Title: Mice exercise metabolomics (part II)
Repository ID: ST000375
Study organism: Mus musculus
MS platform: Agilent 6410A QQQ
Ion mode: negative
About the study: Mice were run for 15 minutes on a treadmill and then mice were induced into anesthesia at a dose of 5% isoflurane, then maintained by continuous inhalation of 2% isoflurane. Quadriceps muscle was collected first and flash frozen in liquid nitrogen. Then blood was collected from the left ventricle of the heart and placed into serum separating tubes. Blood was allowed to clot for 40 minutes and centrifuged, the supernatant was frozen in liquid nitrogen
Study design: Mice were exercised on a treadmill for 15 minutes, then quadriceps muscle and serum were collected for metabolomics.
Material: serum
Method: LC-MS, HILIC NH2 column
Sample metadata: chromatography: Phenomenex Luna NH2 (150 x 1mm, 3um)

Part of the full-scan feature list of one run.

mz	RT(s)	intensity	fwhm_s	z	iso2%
327.019	632	1.1e3	33	-	-
312.909	639	1.5e3	53	-	-
121.031	639	1.1e3	73	-	-
271.085	640	7.7e2	9	-	-
164.837	640	7.7e2	58	-	-
209.936	641	1.4e3	26	-	-
332.920	641	6.8e2	10	-	-
136.935	642	8.3e2	15	-	-
172.831	642	7.0e2	8	-	-
880.021	643	9.4e2	151	-	-
177.034	643	7.3e2	10	-	-
116.970	644	9.2e2	14	-	-
380.974	644	6.8e2	20	-	-
345.088	645	1.2e3	10	-	-
274.055	646	2.0e3	12	-	-
230.986	646	1.2e3	46	-	-
176.046	647	1.7e3	169	-	-
233.925	648	1.2e3	67	-	-
225.082	648	7.7e2	16	-	-
180.998	649	8.1e2	14	-	-
266.804	650	8.5e2	27	-	-
326.031	650	7.2e2	13	-	-
327.017	650	7.2e2	5	-	-
196.904	651	8.2e2	18	-	-
268.801	651	7.5e2	8	-	-
280.985	651	7.4e2	13	-	-
470.251	651	7.1e2	13	-	-
194.911	652	1.3e3	7	-	-
345.090	652	1.2e3	15	-	-
284.270	656	7.0e2	23	-	-
232.999	657	9.9e2	28	-	-
101.025	658	7.2e2	15	-	-
150.888	659	1.6e3	71	-	-
132.921	659	9.3e2	55	-	-
270.797	659	8.0e2	44	-	-
94.926	660	1.7e3	82	-	-
280.983	660	7.4e2	74	-	-
267.009	660	6.8e2	5	-	-
330.974	661	8.5e2	29	-	-
177.038	661	7.2e2	7	-	-
163.026	662	1.9e3	10	-	-
180.995	662	8.8e2	13	-	-
136.937	662	7.4e2	11	-	-
241.218	662	6.8e2	39	-	-
198.893	663	7.3e2	36	-	-
174.958	664	8.7e2	6	-	-
341.030	664	7.1e2	16	-	-
122.968	664	6.8e2	37	-	-
176.984	665	1.6e3	54	-	-
152.939	667	1.2e3	74	-	-
271.084	668	7.4e2	17	-	-
287.912	669	1.0e3	44	-	-
115.040	669	6.9e2	63	-	-
330.976	671	6.8e2	29	-	-
250.043	671	6.6e2	13	-	-
136.934	672	8.6e2	27	-	-
417.073	672	8.1e2	34	-	-
266.803	672	7.7e2	9	-	-
209.934	673	1.4e3	33	-	-
334.148	673	7.8e2	27	-	-
152.884	674	1.5e3	76	-	-
331.105	676	7.7e2	24	-	-
232.999	678	9.1e2	7	-	-
276.050	678	7.1e2	35	-	-
284.267	679	7.9e2	28	-	-
142.021	680	7.9e2	45	-	-
227.205	681	1.0e3	13	-	-
235.184	681	9.3e2	13	-	-
211.934	681	6.8e2	5	-	-
209.066	683	8.4e2	28	-	-
968.007	683	7.3e2	18	-	-
170.834	684	1.2e3	68	-	-
230.987	684	8.2e2	44	-	-
327.021	684	7.4e2	12	-	-
171.141	685	1.2e3	18	-	-
806.996	686	6.6e2	7	-	-
199.805	689	2.1e3	118	-	-
176.985	690	1.5e3	43	-	-
263.055	690	9.2e2	22	-	-
268.802	690	8.2e2	34	-	-
312.907	691	1.2e3	13	-	-
250.040	692	8.0e2	42	-	-
235.180	692	7.3e2	8	-	-
195.031	696	9.6e2	7	-	-
227.202	697	8.8e2	35	-	-
285.105	699	1.4e3	9	-	-
330.920	700	1.2e3	47	-	-
312.908	701	1.4e3	33	-	-
274.054	702	2.0e3	48	-	-
329.091	702	6.7e2	11	-	-
339.032	704	1.3e3	13	-	-
287.915	705	1.0e3	12	-	-
177.039	706	7.6e2	10	-	-
209.063	707	7.8e2	9	-	-
336.902	707	7.7e2	22	-	-
327.017	708	1.1e3	37	-	-
214.916	708	8.0e2	26	-	-
292.894	708	7.8e2	19	-	-
276.049	710	7.7e2	7	-	-
196.905	710	7.1e2	32	-	-
